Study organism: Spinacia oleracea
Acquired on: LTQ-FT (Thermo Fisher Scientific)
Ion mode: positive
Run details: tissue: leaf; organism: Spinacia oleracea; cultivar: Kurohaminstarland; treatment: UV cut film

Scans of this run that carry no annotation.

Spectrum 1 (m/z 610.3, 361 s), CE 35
BEGIN PEAKS
195.1 / 16
365.2 / 11
368.2 / 7
397.2 / 71
398.3 / 22
436.1 / 12
448.2 / 100
449.3 / 23
577.3 / 18
578.3 / 8
END PEAKS

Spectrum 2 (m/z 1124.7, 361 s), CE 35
BEGIN PEAKS
864.5 / 4
994.6 / 4
995.6 / 10
1038.6 / 7
1065.7 / 42
1066.6 / 100
1067.7 / 7
1096.5 / 4
1105.6 / 7
1106.6 / 28
END PEAKS

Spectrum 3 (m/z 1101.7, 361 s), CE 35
BEGIN PEAKS
339.2 / 6
485.3 / 15
486.1 / 8
607.2 / 10
647.3 / 23
665.3 / 100
745.2 / 4
892.4 / 6
1043.5 / 16
1083.5 / 23
END PEAKS

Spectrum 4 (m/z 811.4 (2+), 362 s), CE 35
BEGIN PEAKS
665.8 / 12
679.7 / 34
680.4 / 39
722.4 / 13
736.5 / 100
737.4 / 21
788.5 / 11
1164.4 / 24
1165.5 / 12
1221.5 / 12
END PEAKS

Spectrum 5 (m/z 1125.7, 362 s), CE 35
BEGIN PEAKS
865.4 / 4
995.5 / 4
996.5 / 10
1039.6 / 6
1065.6 / 3
1066.7 / 30
1067.6 / 100
1068.7 / 6
1106.7 / 5
1107.6 / 30
END PEAKS

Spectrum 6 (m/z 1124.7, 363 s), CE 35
BEGIN PEAKS
864.5 / 4
994.5 / 5
995.5 / 8
1038.5 / 6
1065.5 / 50
1066.5 / 100
1067.6 / 9
1096.6 / 4
1105.5 / 11
1106.6 / 26
END PEAKS

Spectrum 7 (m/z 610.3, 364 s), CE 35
BEGIN PEAKS
195.1 / 16
236.1 / 8
365.2 / 11
368.2 / 9
397.2 / 76
398.3 / 18
436.1 / 12
448.1 / 100
449.2 / 23
577.2 / 18
END PEAKS

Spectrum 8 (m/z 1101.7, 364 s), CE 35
BEGIN PEAKS
339.0 / 5
485.2 / 13
486.2 / 7
504.3 / 5
607.2 / 10
647.3 / 23
665.2 / 100
892.3 / 8
1043.4 / 14
1083.5 / 15
END PEAKS

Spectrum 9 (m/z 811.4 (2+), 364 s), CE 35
BEGIN PEAKS
665.8 / 14
666.6 / 12
679.8 / 37
680.5 / 40
723.0 / 13
736.5 / 100
737.4 / 19
788.0 / 16
1164.5 / 19
1165.5 / 14
END PEAKS

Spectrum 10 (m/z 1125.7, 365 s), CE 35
BEGIN PEAKS
865.4 / 3
995.5 / 5
996.5 / 9
1039.6 / 6
1066.5 / 50
1067.5 / 100
1068.5 / 6
1097.7 / 3
1106.5 / 10
1107.5 / 23
END PEAKS

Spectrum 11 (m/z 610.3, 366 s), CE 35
BEGIN PEAKS
195.1 / 14
236.1 / 7
365.2 / 12
368.2 / 9
397.2 / 78
398.2 / 18
436.2 / 13
448.2 / 100
449.2 / 23
577.2 / 18
END PEAKS

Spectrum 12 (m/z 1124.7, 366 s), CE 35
BEGIN PEAKS
864.4 / 3
994.5 / 3
995.6 / 10
1038.6 / 6
1065.5 / 32
1066.5 / 100
1067.5 / 8
1096.5 / 4
1105.5 / 8
1106.6 / 29
END PEAKS

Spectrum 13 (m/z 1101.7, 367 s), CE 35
BEGIN PEAKS
485.2 / 17
486.3 / 11
504.1 / 7
607.3 / 9
647.3 / 30
665.2 / 100
891.4 / 5
892.3 / 8
1043.3 / 19
1083.4 / 21
END PEAKS

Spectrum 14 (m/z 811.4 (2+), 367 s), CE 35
BEGIN PEAKS
666.1 / 31
680.1 / 76
680.9 / 21
722.6 / 21
736.3 / 43
736.9 / 100
788.4 / 14
1164.4 / 21
1165.5 / 23
1222.5 / 14
END PEAKS

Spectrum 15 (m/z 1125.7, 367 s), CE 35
BEGIN PEAKS
995.4 / 8
996.5 / 7
1039.6 / 7
1065.9 / 9
1066.7 / 63
1067.6 / 100
1068.6 / 6
1097.6 / 4
1106.7 / 14
1107.6 / 28
END PEAKS

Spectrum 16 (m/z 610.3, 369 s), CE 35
BEGIN PEAKS
195.2 / 15
236.2 / 8
365.2 / 12
368.2 / 11
397.2 / 85
398.2 / 20
436.1 / 13
448.2 / 100
449.2 / 25
577.2 / 17
END PEAKS

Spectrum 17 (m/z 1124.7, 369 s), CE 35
BEGIN PEAKS
863.3 / 3
994.6 / 6
995.6 / 9
1037.6 / 3
1038.6 / 6
1065.5 / 64
1066.5 / 100
1067.6 / 7
1105.6 / 13
1106.6 / 25
END PEAKS

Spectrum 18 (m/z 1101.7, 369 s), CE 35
BEGIN PEAKS
339.1 / 10
485.2 / 15
486.3 / 8
607.2 / 13
647.3 / 25
665.2 / 100
892.4 / 6
970.4 / 5
1043.3 / 22
1083.5 / 23
END PEAKS

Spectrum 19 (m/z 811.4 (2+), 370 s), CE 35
BEGIN PEAKS
666.1 / 31
680.0 / 100
681.0 / 15
722.6 / 23
736.2 / 64
736.9 / 91
788.1 / 26
1164.4 / 23
1165.5 / 19
1221.5 / 14
END PEAKS

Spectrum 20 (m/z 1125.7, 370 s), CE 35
BEGIN PEAKS
865.4 / 3
995.7 / 3
996.6 / 8
1039.5 / 6
1066.7 / 19
1067.6 / 100
1068.7 / 8
1097.6 / 4
1106.8 / 3
1107.6 / 27
END PEAKS

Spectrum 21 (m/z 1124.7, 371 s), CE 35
BEGIN PEAKS
786.7 / 2
864.4 / 6
899.1 / 4
994.9 / 9
995.8 / 7
1038.7 / 9
1065.8 / 17
1066.6 / 100
1067.6 / 17
1106.5 / 41
END PEAKS

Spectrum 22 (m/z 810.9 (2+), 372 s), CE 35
BEGIN PEAKS
665.8 / 15
666.4 / 12
679.8 / 37
680.5 / 32
722.5 / 13
736.5 / 100
787.8 / 13
1164.6 / 20
1165.5 / 11
1221.4 / 10
END PEAKS

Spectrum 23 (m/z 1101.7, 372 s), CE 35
BEGIN PEAKS
485.3 / 11
486.3 / 9
504.2 / 8
607.2 / 11
647.3 / 28
665.2 / 100
891.3 / 5
892.4 / 5
1043.4 / 26
1083.4 / 19
END PEAKS

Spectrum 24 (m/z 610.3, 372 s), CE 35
BEGIN PEAKS
195.1 / 18
236.1 / 9
365.2 / 13
368.1 / 10
397.2 / 91
398.2 / 22
436.0 / 13
448.1 / 100
449.2 / 21
577.2 / 23
END PEAKS

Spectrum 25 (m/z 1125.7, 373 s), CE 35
BEGIN PEAKS
899.9 / 54
996.4 / 48
1066.4 / 43
1067.6 / 100
END PEAKS

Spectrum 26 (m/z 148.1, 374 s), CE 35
BEGIN PEAKS
102.1 / 20
130.1 / 100
END PEAKS

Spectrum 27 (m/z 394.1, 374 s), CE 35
BEGIN PEAKS
130.2 / 3
148.2 / 28
173.1 / 5
247.1 / 100
END PEAKS

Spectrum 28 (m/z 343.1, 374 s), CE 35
BEGIN PEAKS
127.2 / 8
148.2 / 11
163.1 / 15
181.0 / 46
228.2 / 10
307.1 / 14
315.2 / 28
324.5 / 47
325.1 / 100
325.9 / 8
END PEAKS

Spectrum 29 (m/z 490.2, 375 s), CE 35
BEGIN PEAKS
148.1 / 100
END PEAKS

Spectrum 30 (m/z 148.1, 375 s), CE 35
BEGIN PEAKS
102.2 / 22
130.1 / 100
END PEAKS

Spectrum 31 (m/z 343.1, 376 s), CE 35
BEGIN PEAKS
127.1 / 5
144.7 / 5
163.1 / 6
180.9 / 13
285.0 / 5
299.0 / 4
315.2 / 9
325.0 / 100
326.1 / 7
328.1 / 11
END PEAKS

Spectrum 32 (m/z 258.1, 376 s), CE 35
BEGIN PEAKS
104.2 / 100
END PEAKS

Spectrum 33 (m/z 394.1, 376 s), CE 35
BEGIN PEAKS
130.2 / 3
148.1 / 23
173.0 / 4
247.1 / 100
END PEAKS

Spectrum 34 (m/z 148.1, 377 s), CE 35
BEGIN PEAKS
102.1 / 20
130.1 / 100
END PEAKS

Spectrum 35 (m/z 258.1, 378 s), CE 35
BEGIN PEAKS
104.2 / 100
END PEAKS

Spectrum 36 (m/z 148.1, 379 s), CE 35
BEGIN PEAKS
102.1 / 19
130.1 / 100
END PEAKS

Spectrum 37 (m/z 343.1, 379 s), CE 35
BEGIN PEAKS
127.2 / 3
162.8 / 3
180.9 / 5
235.3 / 2
288.8 / 6
297.3 / 3
315.1 / 7
325.0 / 100
326.0 / 4
327.1 / 3
END PEAKS

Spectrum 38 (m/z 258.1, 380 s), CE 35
BEGIN PEAKS
104.2 / 100
END PEAKS

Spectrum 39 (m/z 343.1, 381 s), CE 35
BEGIN PEAKS
109.2 / 4
163.2 / 13
217.0 / 5
275.2 / 5
287.2 / 6
289.0 / 7
315.1 / 16
325.0 / 100
325.9 / 16
328.1 / 4
END PEAKS

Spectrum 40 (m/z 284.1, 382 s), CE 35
BEGIN PEAKS
95.2 / 28
122.1 / 44
188.1 / 48
205.9 / 24
230.2 / 22
240.1 / 32
247.6 / 38
248.2 / 100
265.4 / 23
266.1 / 44
END PEAKS

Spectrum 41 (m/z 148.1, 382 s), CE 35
BEGIN PEAKS
102.1 / 21
130.1 / 100
END PEAKS

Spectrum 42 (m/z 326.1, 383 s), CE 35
BEGIN PEAKS
145.0 / 4
146.0 / 4
254.2 / 6
268.1 / 21
269.1 / 100
270.1 / 7
272.0 / 11
282.0 / 17
288.9 / 13
289.9 / 44
END PEAKS

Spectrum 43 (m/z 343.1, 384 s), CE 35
BEGIN PEAKS
156.3 / 13
181.2 / 14
289.4 / 31
290.2 / 10
297.2 / 12
313.9 / 8
315.1 / 8
324.4 / 44
325.1 / 76
326.1 / 100
END PEAKS

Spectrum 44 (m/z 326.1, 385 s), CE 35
BEGIN PEAKS
163.1 / 7
254.1 / 12
259.8 / 9
268.1 / 23
269.2 / 99
270.3 / 7
272.0 / 31
282.1 / 27
289.8 / 100
308.0 / 10
END PEAKS

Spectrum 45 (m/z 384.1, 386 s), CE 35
BEGIN PEAKS
145.1 / 2
162.9 / 2
204.2 / 2
271.0 / 3
288.8 / 11
324.4 / 9
325.0 / 100
END PEAKS

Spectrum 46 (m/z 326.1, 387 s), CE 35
BEGIN PEAKS
127.6 / 3
254.1 / 3
268.2 / 27
269.1 / 100
270.2 / 11
271.2 / 4
272.2 / 6
282.1 / 9
288.7 / 6
289.7 / 17
END PEAKS

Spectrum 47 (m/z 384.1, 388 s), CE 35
BEGIN PEAKS
289.0 / 12
325.0 / 100
END PEAKS

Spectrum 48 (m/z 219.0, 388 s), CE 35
BEGIN PEAKS
84.0 / 32
101.2 / 20
130.3 / 65
132.0 / 100
133.3 / 20
141.0 / 38
158.5 / 23
191.0 / 63
200.9 / 32
203.2 / 65
END PEAKS

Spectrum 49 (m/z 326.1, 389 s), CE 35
BEGIN PEAKS
163.0 / 3
212.1 / 3
258.9 / 3
268.2 / 28
269.1 / 100
270.1 / 6
271.9 / 3
282.0 / 10
289.1 / 12
289.9 / 6
END PEAKS

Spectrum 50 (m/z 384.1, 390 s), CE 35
BEGIN PEAKS
204.3 / 3
258.9 / 3
271.0 / 2
288.8 / 11
316.1 / 4
324.3 / 8
325.0 / 100
END PEAKS

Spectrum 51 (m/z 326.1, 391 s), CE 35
BEGIN PEAKS
212.2 / 3
259.8 / 3
268.2 / 17
269.2 / 100
270.2 / 11
272.0 / 8
282.0 / 8
289.0 / 7
290.0 / 24
308.1 / 4
END PEAKS

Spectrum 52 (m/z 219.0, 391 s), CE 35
BEGIN PEAKS
81.1 / 13
121.2 / 11
130.4 / 16
132.2 / 28
135.2 / 24
145.2 / 20
147.1 / 11
201.1 / 100
203.2 / 45
209.2 / 14
END PEAKS

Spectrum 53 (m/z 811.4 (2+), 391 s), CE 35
BEGIN PEAKS
666.1 / 22
679.8 / 27
680.4 / 46
723.0 / 13
736.6 / 100
737.4 / 18
788.1 / 18
1164.4 / 16
1165.5 / 17
1222.4 / 10
END PEAKS

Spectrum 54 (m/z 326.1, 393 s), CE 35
BEGIN PEAKS
145.9 / 5
163.0 / 7
268.4 / 29
269.3 / 100
270.2 / 10
272.0 / 17
282.0 / 13
289.1 / 5
289.9 / 49
308.1 / 6
END PEAKS

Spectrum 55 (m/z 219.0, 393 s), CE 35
BEGIN PEAKS
132.2 / 67
158.9 / 17
163.3 / 13
172.4 / 22
176.5 / 16
177.3 / 28
191.1 / 62
200.3 / 93
201.2 / 100
203.3 / 78
END PEAKS

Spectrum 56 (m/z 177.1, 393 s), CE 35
BEGIN PEAKS
61.2 / 24
134.1 / 100
END PEAKS

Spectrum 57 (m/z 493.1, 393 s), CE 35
BEGIN PEAKS
169.4 / 18
225.9 / 22
275.1 / 46
376.0 / 100
380.0 / 42
439.4 / 21
448.6 / 58
474.3 / 68
475.1 / 27
476.1 / 36
END PEAKS

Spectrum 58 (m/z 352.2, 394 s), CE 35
BEGIN PEAKS
118.2 / 6
235.1 / 100
END PEAKS

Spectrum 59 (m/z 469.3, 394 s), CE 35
BEGIN PEAKS
235.2 / 64
351.3 / 18
352.0 / 100
END PEAKS

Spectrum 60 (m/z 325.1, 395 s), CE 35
BEGIN PEAKS
212.2 / 2
268.1 / 100
269.2 / 11
END PEAKS

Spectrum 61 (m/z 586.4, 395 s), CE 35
BEGIN PEAKS
235.0 / 33
351.9 / 75
468.9 / 100
END PEAKS

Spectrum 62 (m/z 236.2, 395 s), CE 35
BEGIN PEAKS
86.2 / 19
87.2 / 3
118.1 / 100
119.2 / 66
132.2 / 7
133.2 / 4
END PEAKS

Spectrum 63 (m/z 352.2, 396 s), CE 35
BEGIN PEAKS
118.2 / 6
235.1 / 100
END PEAKS

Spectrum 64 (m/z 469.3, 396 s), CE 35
BEGIN PEAKS
235.1 / 54
351.8 / 100
END PEAKS

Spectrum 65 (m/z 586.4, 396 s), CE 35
BEGIN PEAKS
235.1 / 13
352.1 / 100
468.8 / 54
END PEAKS

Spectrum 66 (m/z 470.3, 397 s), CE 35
BEGIN PEAKS
235.1 / 36
236.2 / 5
351.8 / 100
352.9 / 18
END PEAKS

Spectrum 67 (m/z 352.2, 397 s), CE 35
BEGIN PEAKS
118.2 / 7
235.1 / 100
END PEAKS

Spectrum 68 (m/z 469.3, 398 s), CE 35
BEGIN PEAKS
235.1 / 65
351.3 / 17
351.9 / 100
END PEAKS

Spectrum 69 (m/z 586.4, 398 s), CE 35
BEGIN PEAKS
235.3 / 100
351.4 / 7
352.2 / 53
469.0 / 46
END PEAKS

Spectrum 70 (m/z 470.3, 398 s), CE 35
BEGIN PEAKS
235.1 / 38
351.3 / 16
351.9 / 100
353.0 / 4
END PEAKS

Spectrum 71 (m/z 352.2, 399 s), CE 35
BEGIN PEAKS
118.3 / 7
235.1 / 100
END PEAKS

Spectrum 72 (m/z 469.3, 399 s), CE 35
BEGIN PEAKS
235.1 / 60
351.1 / 6
351.8 / 100
END PEAKS

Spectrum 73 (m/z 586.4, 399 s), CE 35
BEGIN PEAKS
235.2 / 62
351.9 / 66
468.9 / 100
END PEAKS

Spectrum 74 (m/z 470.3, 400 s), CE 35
BEGIN PEAKS
235.1 / 34
236.2 / 5
351.8 / 100
352.8 / 7
END PEAKS

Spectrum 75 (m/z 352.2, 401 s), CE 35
BEGIN PEAKS
118.3 / 7
235.1 / 100
END PEAKS

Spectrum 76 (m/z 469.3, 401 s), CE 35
BEGIN PEAKS
235.1 / 55
351.8 / 100
END PEAKS

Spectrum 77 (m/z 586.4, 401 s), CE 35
BEGIN PEAKS
235.4 / 29
351.8 / 100
END PEAKS

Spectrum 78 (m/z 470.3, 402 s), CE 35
BEGIN PEAKS
235.1 / 61
236.2 / 25
308.0 / 43
342.1 / 3
350.8 / 5
351.9 / 100
352.9 / 66
377.9 / 4
404.1 / 10
439.9 / 10
END PEAKS

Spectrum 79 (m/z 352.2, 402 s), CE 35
BEGIN PEAKS
118.2 / 6
235.1 / 100
END PEAKS

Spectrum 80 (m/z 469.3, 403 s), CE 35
BEGIN PEAKS
235.1 / 73
351.4 / 34
352.0 / 100
END PEAKS

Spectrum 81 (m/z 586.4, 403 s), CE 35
BEGIN PEAKS
423.8 / 94
458.1 / 100
467.2 / 36
END PEAKS

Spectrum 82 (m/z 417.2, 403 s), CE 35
BEGIN PEAKS
163.0 / 43
201.2 / 7
226.3 / 8
255.1 / 100
299.9 / 42
END PEAKS

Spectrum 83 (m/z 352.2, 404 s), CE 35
BEGIN PEAKS
118.1 / 6
235.2 / 100
END PEAKS

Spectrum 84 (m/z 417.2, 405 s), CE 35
BEGIN PEAKS
163.1 / 34
241.1 / 4
254.4 / 9
255.1 / 100
267.3 / 5
300.1 / 25
324.4 / 3
327.1 / 4
333.3 / 13
399.8 / 4
END PEAKS

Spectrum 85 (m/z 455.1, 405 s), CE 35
BEGIN PEAKS
293.1 / 100
334.4 / 36
348.9 / 24
410.1 / 48
428.3 / 41
END PEAKS

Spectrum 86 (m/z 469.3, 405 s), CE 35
BEGIN PEAKS
156.1 / 3
235.1 / 82
351.9 / 100
355.7 / 4
END PEAKS

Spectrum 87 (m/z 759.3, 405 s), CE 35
BEGIN PEAKS
327.1 / 100
342.3 / 48
455.2 / 24
END PEAKS

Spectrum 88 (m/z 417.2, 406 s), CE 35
BEGIN PEAKS
162.7 / 7
254.8 / 100
285.4 / 6
317.1 / 7
324.3 / 5
328.2 / 5
328.8 / 5
347.3 / 5
354.9 / 6
399.1 / 10
END PEAKS

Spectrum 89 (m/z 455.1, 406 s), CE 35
BEGIN PEAKS
215.3 / 21
274.8 / 16
275.5 / 10
293.1 / 100
304.6 / 17
305.2 / 11
305.9 / 16
353.4 / 19
436.7 / 8
END PEAKS

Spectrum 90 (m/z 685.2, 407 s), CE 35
BEGIN PEAKS
271.3 / 24
308.5 / 75
383.0 / 17
439.1 / 23
455.4 / 69
473.2 / 15
482.1 / 19
486.8 / 41
648.7 / 100
666.2 / 15
END PEAKS

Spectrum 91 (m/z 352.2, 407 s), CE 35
BEGIN PEAKS
118.2 / 6
162.1 / 6
174.2 / 2
235.2 / 100
305.8 / 3
END PEAKS

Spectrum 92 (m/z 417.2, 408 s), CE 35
BEGIN PEAKS
157.2 / 35
163.1 / 65
199.0 / 23
254.4 / 64
255.1 / 100
299.9 / 31
324.8 / 15
329.2 / 25
355.7 / 17
369.2 / 19
END PEAKS

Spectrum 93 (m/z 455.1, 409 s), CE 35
BEGIN PEAKS
191.4 / 29
199.3 / 20
293.1 / 100
305.0 / 92
335.0 / 34
348.7 / 19
353.0 / 28
354.3 / 60
409.6 / 43
437.0 / 56
END PEAKS

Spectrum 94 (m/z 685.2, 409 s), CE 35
BEGIN PEAKS
402.4 / 29
448.2 / 52
477.0 / 23
481.9 / 31
483.1 / 33
486.5 / 56
648.7 / 99
666.6 / 100
END PEAKS

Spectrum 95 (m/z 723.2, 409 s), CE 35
BEGIN PEAKS
252.0 / 42
306.2 / 46
307.0 / 50
366.5 / 71
455.2 / 42
560.3 / 60
605.9 / 100
END PEAKS

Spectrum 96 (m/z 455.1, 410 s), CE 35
BEGIN PEAKS
140.0 / 21
191.4 / 25
293.1 / 64
305.0 / 19
353.1 / 100
354.2 / 67
357.0 / 21
409.2 / 32
418.8 / 45
436.8 / 49
END PEAKS

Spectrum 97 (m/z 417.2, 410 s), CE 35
BEGIN PEAKS
163.1 / 43
230.2 / 23
255.1 / 100
302.1 / 49
313.7 / 13
319.2 / 14
324.8 / 31
328.0 / 21
371.1 / 51
399.3 / 61
END PEAKS

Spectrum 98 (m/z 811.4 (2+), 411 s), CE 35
BEGIN PEAKS
666.1 / 21
680.0 / 64
723.0 / 13
736.5 / 100
737.4 / 14
788.1 / 14
1065.4 / 10
1164.5 / 18
1165.5 / 15
1221.5 / 11
END PEAKS

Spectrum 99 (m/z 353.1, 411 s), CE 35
BEGIN PEAKS
155.1 / 59
162.1 / 100
174.1 / 74
174.8 / 36
207.2 / 65
235.1 / 57
236.1 / 55
273.9 / 43
307.9 / 58
317.9 / 36
END PEAKS

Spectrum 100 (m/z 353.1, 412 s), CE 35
BEGIN PEAKS
106.1 / 36
162.1 / 73
185.1 / 14
192.4 / 21
194.4 / 17
255.1 / 45
261.3 / 33
308.0 / 17
311.3 / 22
335.1 / 100
END PEAKS

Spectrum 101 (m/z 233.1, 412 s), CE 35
BEGIN PEAKS
116.2 / 17
117.1 / 22
118.2 / 100
148.1 / 28
187.0 / 11
192.1 / 9
198.2 / 9
205.1 / 12
215.1 / 46
216.0 / 7
END PEAKS

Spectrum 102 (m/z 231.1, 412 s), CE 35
BEGIN PEAKS
116.1 / 100
END PEAKS

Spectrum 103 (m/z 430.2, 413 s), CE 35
BEGIN PEAKS
152.9 / 2
176.5 / 3
298.1 / 4
299.0 / 10
300.1 / 100
301.2 / 32
340.2 / 2
354.2 / 2
411.4 / 3
412.2 / 4
END PEAKS

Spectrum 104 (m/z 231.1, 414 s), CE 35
BEGIN PEAKS
116.1 / 100
END PEAKS

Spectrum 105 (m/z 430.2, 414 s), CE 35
BEGIN PEAKS
282.3 / 3
298.0 / 7
299.1 / 15
300.1 / 100
301.2 / 37
411.2 / 2
412.2 / 6
END PEAKS

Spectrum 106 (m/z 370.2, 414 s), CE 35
BEGIN PEAKS
116.1 / 100
END PEAKS

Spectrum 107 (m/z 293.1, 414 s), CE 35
BEGIN PEAKS
109.3 / 22
123.2 / 40
158.8 / 31
160.3 / 24
176.9 / 47
217.1 / 30
257.9 / 15
261.2 / 36
275.1 / 100
276.4 / 50
END PEAKS

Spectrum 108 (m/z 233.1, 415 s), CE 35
BEGIN PEAKS
116.2 / 59
117.2 / 44
118.2 / 100
148.0 / 8
187.1 / 8
188.6 / 6
191.9 / 12
205.2 / 7
214.0 / 6
215.1 / 23
END PEAKS

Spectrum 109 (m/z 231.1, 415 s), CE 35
BEGIN PEAKS
116.1 / 100
END PEAKS

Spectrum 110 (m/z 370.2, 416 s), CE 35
BEGIN PEAKS
116.1 / 100
END PEAKS

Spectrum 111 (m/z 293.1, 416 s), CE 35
BEGIN PEAKS
121.9 / 78
151.3 / 40
179.2 / 100
204.1 / 100
237.1 / 36
251.5 / 49
277.9 / 81
293.0 / 24
END PEAKS

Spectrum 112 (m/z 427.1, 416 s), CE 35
BEGIN PEAKS
298.1 / 100
352.1 / 2
409.1 / 3
END PEAKS

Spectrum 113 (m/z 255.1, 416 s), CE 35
BEGIN PEAKS
93.2 / 32
130.3 / 38
145.0 / 15
149.1 / 7
156.2 / 6
163.1 / 100
171.2 / 10
219.3 / 16
237.2 / 50
246.6 / 7
END PEAKS

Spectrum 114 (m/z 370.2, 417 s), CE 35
BEGIN PEAKS
116.1 / 100
END PEAKS

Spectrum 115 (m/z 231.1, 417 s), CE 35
BEGIN PEAKS
116.2 / 100
185.0 / 3
213.2 / 3
END PEAKS

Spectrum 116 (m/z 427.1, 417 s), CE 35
BEGIN PEAKS
298.1 / 100
409.1 / 3
END PEAKS

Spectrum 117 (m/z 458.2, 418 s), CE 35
BEGIN PEAKS
203.1 / 17
204.4 / 87
257.9 / 24
277.7 / 17
290.1 / 24
326.3 / 13
367.2 / 92
383.8 / 53
440.2 / 100
END PEAKS

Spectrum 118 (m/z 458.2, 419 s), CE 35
BEGIN PEAKS
204.1 / 24
229.1 / 22
285.1 / 82
296.2 / 66
320.3 / 15
367.1 / 19
368.0 / 58
369.8 / 22
380.8 / 100
END PEAKS
